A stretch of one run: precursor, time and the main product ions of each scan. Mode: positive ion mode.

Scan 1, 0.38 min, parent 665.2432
Vs, 50-100%: 315.0803, 315.1156, 333.0880, 443.1184, 529.1771, 629.1887, 647.1970
S, 15-50%: 188.0589, 461.1259, 511.1670, 528.1713, 587.1803
M, 4-15%: 233.0788, 298.0921, 425.1086, 547.1846, 569.1690, 648.1956

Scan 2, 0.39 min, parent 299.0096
Vs, 50-100%: 135.0028, 217.0160, 238.9995, 299.0086
S, 15-50%: 130.9380, 187.0023, 211.1241, 217.0799, 225.1007, 271.1420
M, 4-15%: 104.9929, 197.1071, 238.1041, 239.1117, 239.1244, 240.1032, 243.0590, 283.1080

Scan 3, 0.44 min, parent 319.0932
Vs, 50-100%: 319.0946
S, 15-50%: 136.9403, 138.9389
M, 4-15%: 218.9435, 220.9418, 236.9160
W, 0-4%: 94.9289, 220.9001, 234.9151, 237.1059, 258.9885, 274.9128, 301.1349

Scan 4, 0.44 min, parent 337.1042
Vs, 50-100%: 337.1048
S, 15-50%: 254.9731
M, 4-15%: 186.9975
W, 0-4%: 96.9319, 100.0794, 114.8983, 136.9363, 138.9418, 140.9419, 172.9061, 176.8776, 178.8734, 201.0475, 238.9120, 254.8938, 276.8972, 277.2002, 279.0930

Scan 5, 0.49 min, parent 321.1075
Vs, 50-100%: 239.0089
S, 15-50%: 96.9072, 239.1066, 239.1167, 276.9039

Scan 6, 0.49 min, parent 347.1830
Vs, 50-100%: 347.1824
S, 15-50%: 303.0314
M, 4-15%: 59.0622, 115.1285, 142.1069, 153.1383, 215.0513, 243.0029, 259.0267, 285.0263
W, 0-4%: 116.1307, 169.0112, 197.0432, 241.0279, 247.1178, 257.0158, 265.1454, 302.9718

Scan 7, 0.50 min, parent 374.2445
Vs, 50-100%: 374.2426
S, 15-50%: 227.1150, 285.1587
M, 4-15%: 199.1208, 229.0960, 261.1045, 271.1405
W, 0-4%: 86.0973, 88.0755, 199.1298, 212.1316, 339.2567, 357.0566, 357.1847, 357.2087

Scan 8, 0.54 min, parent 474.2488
Vs, 50-100%: 59.0629, 88.0774
S, 15-50%: 387.1785
M, 4-15%: 60.0661, 70.0678, 105.0698, 121.0638, 219.1757
W, 0-4%: 267.1199, 274.9835, 403.3204

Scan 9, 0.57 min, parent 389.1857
Vs, 50-100%: 195.0358
S, 15-50%: 105.0713, 116.9678, 371.0563, 389.1848
M, 4-15%: 106.0738, 121.0659, 134.9784
W, 0-4%: 107.0742, 122.0705, 152.9885, 269.1278

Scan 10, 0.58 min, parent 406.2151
Vs, 50-100%: 389.1853
S, 15-50%: 105.0700, 121.0643, 406.2108
M, 4-15%: 106.0746, 122.0687, 123.0696, 268.1261, 269.1293, 346.0176, 371.1703, 388.1803
W, 0-4%: 69.0360, 107.0776, 129.0541, 130.0555, 147.0664, 284.0220

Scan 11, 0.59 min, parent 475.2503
Vs, 50-100%: 59.0629, 376.2583
S, 15-50%: 60.0662
M, 4-15%: 88.0773, 100.1134, 256.9687, 292.2079, 293.1902, 302.1886
W, 0-4%: 105.0679, 119.0864, 388.1909, 415.2088

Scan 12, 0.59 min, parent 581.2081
Vs, 50-100%: 195.0358
S, 15-50%: 581.2145
M, 4-15%: 116.9681, 167.1154
W, 0-4%: 152.9899, 167.1564, 295.1117, 437.1870, 437.2018

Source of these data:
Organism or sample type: Homo sapiens
Clinical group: bipolar disorder (type I)
Material: fasted plasma
Method: positive mode QTOF
Title: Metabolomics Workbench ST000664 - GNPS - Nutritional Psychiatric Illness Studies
